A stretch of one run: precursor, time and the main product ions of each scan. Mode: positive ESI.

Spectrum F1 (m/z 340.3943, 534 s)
95.090 = 9
105.035 = 12
111.111 = 11
151.864 = 1
172.987 = 10
184.891 = 12
190.054 = 12
203.037 = 10
217.084 = 10
218.839 = 1
225.040 = 12
226.932 = 18
244.845 = 11
246.911 = 12
267.903 = 10
287.906 = 8
296.295 = 3
312.715 = 13
319.302 = 15
321.316 = 9
329.683 = 7
338.213 = 6
338.267 = 14
340.391 = 100

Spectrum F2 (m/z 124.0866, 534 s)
123.089 = 18
124.035 = 15
124.087 = 100
124.159 = 6

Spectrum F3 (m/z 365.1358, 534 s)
107.064 = 17
149.028 = 11
158.963 = 20
160.972 = 14
167.044 = 16
179.098 = 17
184.887 = 18
218.912 = 14
226.944 = 14
243.100 = 25
252.898 = 12
299.289 = 7
301.957 = 2
312.806 = 14
346.137 = 18
347.271 = 22
348.322 = 14
363.272 = 29
365.133 = 100

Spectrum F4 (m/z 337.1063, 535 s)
80.947 = 44
81.902 = 46
101.002 = 35
107.083 = 38
116.109 = 39
151.093 = 46
175.054 = 28
191.001 = 33
208.900 = 41
210.887 = 45
265.216 = 30
291.306 = 38
298.313 = 30
319.288 = 59
337.103 = 100

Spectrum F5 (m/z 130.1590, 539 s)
80.981 = 35
102.092 = 32
109.019 = 38
111.017 = 40
113.064 = 42
120.029 = 43
120.090 = 7
130.161 = 100

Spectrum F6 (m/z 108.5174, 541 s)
93.069 = 29
99.515 = 58
99.787 = 15
108.516 = 100

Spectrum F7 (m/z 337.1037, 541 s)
151.095 = 26
201.048 = 8
201.869 = 26
223.204 = 20
281.043 = 3
328.154 = 26
337.102 = 100

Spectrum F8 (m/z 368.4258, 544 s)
96.077 = 11
173.095 = 7
184.883 = 17
208.894 = 9
213.107 = 9
242.929 = 12
252.828 = 9
252.895 = 14
253.882 = 7
254.716 = 1
262.916 = 12
270.895 = 10
284.814 = 11
311.181 = 11
320.881 = 12
321.858 = 9
324.309 = 3
332.943 = 7
347.803 = 7
366.144 = 13
366.176 = 10
366.409 = 9
366.682 = 8
368.427 = 100

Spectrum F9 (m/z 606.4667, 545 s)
115.114 = 50
141.165 = 25
171.136 = 27
173.154 = 100
174.158 = 27
175.130 = 27
176.134 = 31
214.156 = 27
231.196 = 26
232.197 = 33
233.176 = 34
243.168 = 30
249.210 = 28
249.241 = 31
253.224 = 28
269.245 = 58
269.718 = 29
270.230 = 32
272.203 = 64
283.253 = 34
298.732 = 48
299.242 = 43
405.320 = 27
420.321 = 25
536.781 = 27
598.441 = 28
604.547 = 28
606.467 = 45

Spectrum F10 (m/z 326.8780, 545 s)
90.975 = 84
158.963 = 100
161.023 = 29
162.054 = 32
176.802 = 37
239.056 = 24
240.904 = 31
252.923 = 33
253.306 = 44
254.104 = 10
284.932 = 28
293.216 = 35
303.933 = 23
306.075 = 27
309.234 = 32
320.810 = 14
325.186 = 23
325.269 = 43

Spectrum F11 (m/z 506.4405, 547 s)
108.039 = 12
131.082 = 15
163.815 = 15
167.113 = 15
171.139 = 100
171.173 = 22
172.140 = 21
177.053 = 14
177.114 = 15
199.169 = 17
205.116 = 15
208.911 = 18
227.205 = 14
242.852 = 13
252.200 = 13
252.870 = 13
273.079 = 18
283.177 = 17
308.804 = 22
321.252 = 17
343.247 = 13
344.833 = 17
354.823 = 19
361.078 = 14
366.823 = 14
381.340 = 13
437.750 = 18
439.091 = 13

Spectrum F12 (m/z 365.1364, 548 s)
82.943 = 14
90.065 = 23
97.132 = 18
119.062 = 19
179.104 = 27
184.887 = 20
195.053 = 14
195.117 = 23
196.864 = 20
226.947 = 20
229.741 = 10
239.829 = 19
241.877 = 19
252.055 = 19
252.889 = 25
272.110 = 7
295.102 = 12
296.918 = 36
327.823 = 28
347.276 = 20
348.801 = 6
363.177 = 12
363.325 = 11
365.137 = 100

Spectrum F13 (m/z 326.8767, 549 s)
90.976 = 69
93.065 = 39
98.959 = 28
158.963 = 100
188.979 = 28
191.067 = 35
206.916 = 28
208.911 = 39
232.918 = 24
243.909 = 13
282.852 = 26
285.298 = 4
307.189 = 36
312.297 = 28
325.201 = 28

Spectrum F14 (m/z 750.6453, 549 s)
107.973 = 16
115.075 = 17
166.095 = 15
185.890 = 14
189.111 = 17
205.107 = 15
221.136 = 21
235.129 = 14
255.236 = 39
256.234 = 25
267.233 = 14
269.248 = 21
282.257 = 14
283.263 = 100
284.267 = 34
299.733 = 22
376.944 = 14
386.717 = 22
403.725 = 17
409.280 = 14
410.854 = 17
431.294 = 15
471.337 = 16
598.437 = 15
616.778 = 14
728.515 = 18
747.644 = 17
750.636 = 79

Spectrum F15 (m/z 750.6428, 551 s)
113.062 = 14
115.077 = 14
133.083 = 25
164.923 = 15
171.089 = 14
178.115 = 15
202.038 = 16
208.914 = 13
255.232 = 56
262.262 = 15
267.223 = 12
270.251 = 15
283.262 = 100
284.265 = 19
285.755 = 12
299.259 = 13
328.136 = 12
331.266 = 21
346.862 = 15
397.039 = 16
451.727 = 12
507.118 = 12
580.392 = 14
613.415 = 12
733.632 = 13
734.727 = 13
748.563 = 17
750.642 = 48

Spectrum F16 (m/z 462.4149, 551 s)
82.988 = 25
90.973 = 14
158.964 = 31
171.141 = 82
177.088 = 22
184.891 = 57
200.952 = 17
226.953 = 100
238.912 = 17
275.251 = 14
277.197 = 15
278.897 = 17
280.883 = 18
296.859 = 28
326.874 = 23
331.060 = 16
346.781 = 15
359.131 = 20
361.236 = 15
372.215 = 24
387.116 = 16
393.210 = 27
400.258 = 19
443.182 = 19
444.183 = 19
446.394 = 23
450.173 = 24
459.765 = 22

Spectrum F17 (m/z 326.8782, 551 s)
90.975 = 100
157.102 = 32
158.965 = 73
160.993 = 32
166.064 = 3
178.997 = 25
213.145 = 21
249.941 = 13
251.909 = 25
257.181 = 15
261.898 = 25
265.180 = 22
268.124 = 25
282.277 = 19
293.185 = 16
302.918 = 12
325.190 = 22
325.230 = 18
325.276 = 10

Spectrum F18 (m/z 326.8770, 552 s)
90.972 = 40
134.998 = 35
151.198 = 4
158.966 = 100
184.886 = 35
184.918 = 38
185.012 = 19
200.952 = 35
216.923 = 29
233.898 = 41
237.108 = 39
244.879 = 23
251.922 = 15
261.894 = 22
262.835 = 19
262.899 = 55
282.808 = 21
284.814 = 34
291.190 = 35
314.246 = 42
325.319 = 27

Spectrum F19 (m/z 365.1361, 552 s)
90.979 = 44
99.111 = 7
128.951 = 36
157.847 = 15
184.887 = 40
217.084 = 8
226.106 = 21
226.951 = 54
252.877 = 46
292.280 = 24
295.091 = 26
298.852 = 30
321.854 = 39
348.289 = 20
349.310 = 20
365.132 = 100

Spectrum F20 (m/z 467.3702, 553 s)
90.979 = 24
133.079 = 16
141.167 = 29
160.970 = 25
184.893 = 19
195.144 = 25
216.194 = 22
224.980 = 18
239.161 = 22
242.845 = 18
252.876 = 38
267.145 = 29
268.906 = 31
296.862 = 20
298.911 = 23
303.839 = 16
328.882 = 17
332.816 = 34
341.165 = 28
353.853 = 19
400.826 = 24
422.344 = 19
449.395 = 30
452.381 = 19
455.838 = 26
465.150 = 29
465.279 = 17
467.373 = 100

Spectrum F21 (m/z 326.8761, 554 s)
90.977 = 88
130.993 = 37
158.966 = 100
158.993 = 50
160.914 = 36
162.907 = 53
202.864 = 16
205.144 = 28
212.886 = 38
215.047 = 24
225.819 = 39
251.906 = 34
252.872 = 37
268.147 = 20
279.904 = 27
291.194 = 34
309.202 = 36
325.061 = 52

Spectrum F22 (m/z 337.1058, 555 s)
101.062 = 36
120.996 = 5
133.088 = 44
135.005 = 23
170.159 = 34
190.905 = 41
267.090 = 42
290.211 = 10
309.699 = 5
310.893 = 44
319.288 = 34
321.255 = 43
335.083 = 42
337.105 = 100

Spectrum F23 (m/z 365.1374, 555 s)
90.973 = 30
151.095 = 43
158.965 = 56
184.896 = 23
186.902 = 48
226.955 = 35
248.755 = 22
252.048 = 30
280.284 = 30
284.831 = 5
295.091 = 30
298.866 = 45
306.141 = 40
311.156 = 36
319.296 = 37
320.863 = 50
347.166 = 28
352.147 = 28
365.133 = 100

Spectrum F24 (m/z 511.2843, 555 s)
80.949 = 17
81.072 = 17
107.967 = 19
113.058 = 14
142.939 = 100
145.036 = 17
158.963 = 14
160.951 = 17
183.017 = 16
190.899 = 16
195.139 = 17
207.076 = 15
244.851 = 13
263.249 = 16
295.156 = 18
300.784 = 15
306.900 = 12
308.905 = 14
369.344 = 18
370.305 = 16
371.188 = 17
381.329 = 15
408.227 = 18
468.833 = 16
489.796 = 17
493.348 = 14
495.419 = 19
511.280 = 43

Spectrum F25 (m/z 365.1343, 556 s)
82.945 = 80
158.971 = 64
159.051 = 8
173.016 = 44
180.982 = 72
182.891 = 50
184.893 = 33
187.947 = 51
198.867 = 87
223.201 = 51
226.951 = 77
228.765 = 8
240.124 = 53
252.851 = 65
252.884 = 42
257.152 = 71
296.863 = 42
301.274 = 50
308.920 = 38
320.910 = 36
321.312 = 46
347.284 = 56
347.325 = 73
365.139 = 100

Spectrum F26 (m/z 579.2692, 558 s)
111.997 = 12
127.149 = 10
132.994 = 8
139.108 = 10
142.941 = 17
143.175 = 9
164.921 = 100
166.917 = 11
174.156 = 8
181.946 = 12
208.891 = 10
210.932 = 28
233.225 = 8
243.050 = 10
250.316 = 10
268.897 = 8
283.267 = 8
294.194 = 8
299.307 = 9
419.185 = 10
446.881 = 9
450.089 = 8
523.253 = 8
530.966 = 7
535.378 = 9
562.355 = 11
577.425 = 8
577.487 = 8

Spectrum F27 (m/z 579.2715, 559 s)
140.069 = 19
142.939 = 51
144.938 = 18
158.964 = 19
159.119 = 19
164.920 = 100
165.933 = 17
166.925 = 15
175.156 = 19
199.169 = 19
210.925 = 44
210.962 = 17
244.288 = 17
249.131 = 19
256.241 = 16
268.118 = 23
269.722 = 24
282.886 = 19
301.139 = 17
325.054 = 15
352.800 = 16
412.857 = 16
442.689 = 16
513.274 = 17
540.269 = 17
541.485 = 22
577.480 = 15
579.278 = 15

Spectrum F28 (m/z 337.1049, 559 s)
133.081 = 32
156.141 = 31
195.167 = 24
201.962 = 32
222.881 = 30
289.176 = 28
291.252 = 23
296.151 = 24
319.157 = 39
319.281 = 28
335.214 = 28
337.107 = 100

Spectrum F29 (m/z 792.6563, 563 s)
121.101 = 18
164.918 = 27
180.137 = 14
184.894 = 14
191.177 = 17
206.205 = 17
215.161 = 15
226.948 = 15
227.200 = 100
228.209 = 24
252.873 = 15
253.209 = 17
281.247 = 95
282.247 = 22
292.216 = 15
309.288 = 21
405.817 = 19
413.377 = 16
424.320 = 15
471.928 = 15
488.380 = 15
529.263 = 14
556.435 = 19
786.406 = 24
790.570 = 15
790.665 = 17
791.084 = 23
792.654 = 89

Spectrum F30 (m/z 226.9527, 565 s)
90.977 = 100
116.972 = 44
125.093 = 15
138.986 = 64
158.881 = 64
158.965 = 96
164.921 = 46
176.969 = 54
184.096 = 56
186.981 = 51

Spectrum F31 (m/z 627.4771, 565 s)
115.079 = 40
117.096 = 100
142.942 = 42
149.137 = 42
161.086 = 52
162.140 = 52
170.879 = 59
211.902 = 40
212.180 = 51
214.151 = 45
224.880 = 47
226.954 = 99
231.195 = 48
233.201 = 61
233.945 = 49
296.329 = 46
302.818 = 43
317.005 = 40
326.878 = 50
330.247 = 44
361.237 = 49
467.276 = 41
524.250 = 46
547.195 = 41
562.464 = 42
579.397 = 41
625.921 = 47
627.480 = 71

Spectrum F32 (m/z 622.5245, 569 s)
89.057 = 20
117.095 = 29
134.087 = 21
159.099 = 22
169.194 = 20
171.139 = 73
172.157 = 21
173.157 = 31
184.888 = 25
195.928 = 22
199.169 = 61
200.169 = 19
226.947 = 20
229.159 = 26
232.955 = 25
233.936 = 20
241.222 = 27
282.815 = 20
303.216 = 24
321.326 = 21
342.823 = 20
440.324 = 22
488.761 = 27
495.151 = 21
569.334 = 20
605.482 = 31
619.435 = 22
622.522 = 100

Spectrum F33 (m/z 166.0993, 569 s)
107.965 = 32
124.086 = 61
125.069 = 26
148.080 = 27
166.099 = 100

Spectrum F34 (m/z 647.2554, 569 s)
140.903 = 23
164.920 = 100
177.119 = 26
190.905 = 29
205.082 = 28
232.907 = 70
240.904 = 29
240.978 = 21
255.236 = 33
282.257 = 30
286.841 = 23
290.065 = 29
295.245 = 25
322.250 = 25
323.303 = 24
342.776 = 24
353.790 = 25
378.864 = 26
406.871 = 21
412.847 = 30
421.226 = 21
472.304 = 34
480.757 = 25
558.373 = 27
598.524 = 22
603.143 = 27
638.782 = 25
645.613 = 24

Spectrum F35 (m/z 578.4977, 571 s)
102.849 = 16
107.967 = 16
123.118 = 17
142.026 = 11
164.920 = 42
171.134 = 30
189.925 = 13
199.171 = 100
200.169 = 20
201.177 = 10
206.896 = 13
215.143 = 20
219.212 = 10
226.951 = 18
242.926 = 13
243.940 = 16
333.197 = 17
343.309 = 14
364.876 = 13
375.220 = 14
411.757 = 13
441.818 = 11
502.771 = 19
508.439 = 11
528.911 = 11
531.460 = 11
561.492 = 10
578.498 = 38

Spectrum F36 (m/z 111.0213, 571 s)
110.071 = 56
110.075 = 100
110.145 = 26
111.092 = 83

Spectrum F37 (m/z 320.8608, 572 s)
184.889 = 100
185.884 = 13
252.872 = 24
253.002 = 51
274.812 = 48
293.907 = 48

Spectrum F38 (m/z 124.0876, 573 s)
105.954 = 11
124.087 = 100

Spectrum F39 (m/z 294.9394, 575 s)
90.977 = 96
91.985 = 22
97.099 = 23
146.128 = 21
151.081 = 33
158.965 = 21
168.922 = 34
184.891 = 31
203.159 = 21
226.952 = 100
226.980 = 30
259.100 = 10

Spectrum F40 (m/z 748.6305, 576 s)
87.057 = 21
97.064 = 22
108.087 = 17
113.134 = 17
149.130 = 17
158.971 = 17
164.927 = 28
175.135 = 19
213.184 = 21
219.213 = 17
237.225 = 21
253.233 = 21
270.969 = 18
281.248 = 100
282.251 = 20
283.274 = 21
293.206 = 21
307.267 = 17
342.769 = 17
366.279 = 26
414.780 = 19
524.317 = 18
634.854 = 18
655.990 = 19
669.471 = 18
670.471 = 23
740.843 = 21
748.628 = 66

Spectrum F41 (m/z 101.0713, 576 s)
101.071 = 100

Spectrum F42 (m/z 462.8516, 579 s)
89.066 = 26
90.977 = 30
98.986 = 19
141.143 = 30
158.963 = 34
159.973 = 18
171.131 = 8
173.013 = 24
183.208 = 26
184.894 = 18
199.166 = 20
200.948 = 26
223.005 = 21
226.952 = 100
284.818 = 23
294.937 = 19
296.880 = 19
296.986 = 22
327.888 = 16
333.099 = 15
371.851 = 19
419.140 = 25
419.313 = 21
427.360 = 23
444.036 = 10
444.174 = 26
444.673 = 10
447.373 = 16

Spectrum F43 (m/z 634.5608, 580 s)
107.969 = 18
133.088 = 15
137.131 = 16
182.077 = 17
182.901 = 15
189.047 = 13
191.920 = 21
199.172 = 14
204.243 = 16
216.920 = 16
219.215 = 14
222.080 = 13
227.203 = 15
231.803 = 14
250.853 = 13
255.231 = 100
283.260 = 45
294.859 = 13
294.937 = 13
326.870 = 13
365.138 = 13
384.803 = 13
420.194 = 14
430.920 = 15
456.845 = 16
472.714 = 15
631.487 = 16
634.555 = 38

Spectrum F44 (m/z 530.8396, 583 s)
90.977 = 33
107.966 = 36
130.161 = 35
153.089 = 24
158.963 = 25
190.901 = 42
192.982 = 41
202.859 = 23
212.110 = 27
226.951 = 100
227.948 = 34
238.949 = 29
277.220 = 23
285.261 = 30
295.204 = 36
308.895 = 28
316.835 = 22
346.744 = 22
346.785 = 38
362.950 = 25
398.756 = 25
398.811 = 22
436.790 = 23
463.720 = 24
465.160 = 37
467.001 = 26
510.490 = 22
511.276 = 27

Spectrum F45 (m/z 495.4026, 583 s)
79.942 = 24
86.108 = 36
90.978 = 31
133.086 = 23
158.964 = 24
177.109 = 25
184.890 = 26
205.113 = 22
226.956 = 31
237.164 = 24
239.112 = 23
243.854 = 21
265.200 = 22
268.896 = 29
284.812 = 23
285.150 = 24
285.820 = 23
294.866 = 20
294.941 = 17
327.874 = 20
378.737 = 19
378.818 = 21
458.789 = 21
471.380 = 22
475.398 = 21
480.439 = 31
493.278 = 26
495.406 = 100

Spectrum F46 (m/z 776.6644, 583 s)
101.096 = 55
115.075 = 66
130.160 = 48
135.100 = 49
159.136 = 48
159.970 = 48
191.166 = 52
255.230 = 47
269.265 = 49
270.251 = 48
281.247 = 100
282.257 = 54
283.270 = 55
284.821 = 54
291.208 = 56
293.771 = 57
309.281 = 89
313.193 = 54
321.733 = 75
342.769 = 50
381.931 = 61
412.977 = 64
424.657 = 49
493.106 = 67
506.867 = 52
522.882 = 48
699.492 = 54
774.559 = 64

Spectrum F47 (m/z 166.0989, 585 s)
124.088 = 100
125.073 = 29
166.099 = 70

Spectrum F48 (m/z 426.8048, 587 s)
90.977 = 100
124.929 = 5
157.022 = 47
171.035 = 5
184.891 = 36
190.901 = 69
203.057 = 43
208.888 = 22
215.024 = 44
226.947 = 36
270.895 = 41
310.830 = 43
363.196 = 41
380.829 = 33
384.765 = 32
389.207 = 32
395.958 = 39
407.332 = 36
425.292 = 53

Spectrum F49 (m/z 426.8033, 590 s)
90.976 = 100
120.985 = 43
160.990 = 43
183.133 = 34
184.886 = 47
191.931 = 27
198.996 = 39
228.895 = 44
238.909 = 36
242.846 = 40
256.951 = 31
257.060 = 31
284.815 = 31
291.870 = 46
296.877 = 52
310.834 = 32
311.833 = 29
312.845 = 34
368.978 = 12
369.245 = 37
371.181 = 38
381.263 = 35
392.280 = 27
407.353 = 11
415.125 = 5
425.277 = 40

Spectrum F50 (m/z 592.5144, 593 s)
90.975 = 33
95.086 = 41
96.921 = 33
151.078 = 42
158.961 = 27
171.139 = 61
182.893 = 28
184.889 = 100
199.167 = 31
226.950 = 27
242.846 = 27
252.881 = 31
255.234 = 55
256.232 = 28
293.220 = 27
310.301 = 31
320.865 = 67
320.928 = 27
326.321 = 37
353.794 = 36
385.990 = 34
388.861 = 61
427.747 = 27
465.816 = 32
570.327 = 27
590.523 = 49
590.614 = 27
592.507 = 40

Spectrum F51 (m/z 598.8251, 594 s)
86.106 = 32
91.983 = 32
133.083 = 26
158.965 = 61
185.882 = 27
200.952 = 29
202.044 = 21
226.949 = 100
260.934 = 37
284.808 = 29
294.975 = 29
296.859 = 26
324.957 = 40
342.787 = 23
362.926 = 64
397.784 = 22
416.848 = 27
460.750 = 21
462.877 = 33
471.259 = 30
512.770 = 23
557.327 = 43
565.485 = 30
566.880 = 28
595.495 = 24
596.482 = 22
596.513 = 37
597.246 = 30

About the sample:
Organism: Homo sapiens
Instrument: maXis
Sample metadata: method: C18 positive ESI, maXis Q-TOF; treatment: personal products resumed; material: skin swab, Face; clinical group: healthy; time: week 9
Study: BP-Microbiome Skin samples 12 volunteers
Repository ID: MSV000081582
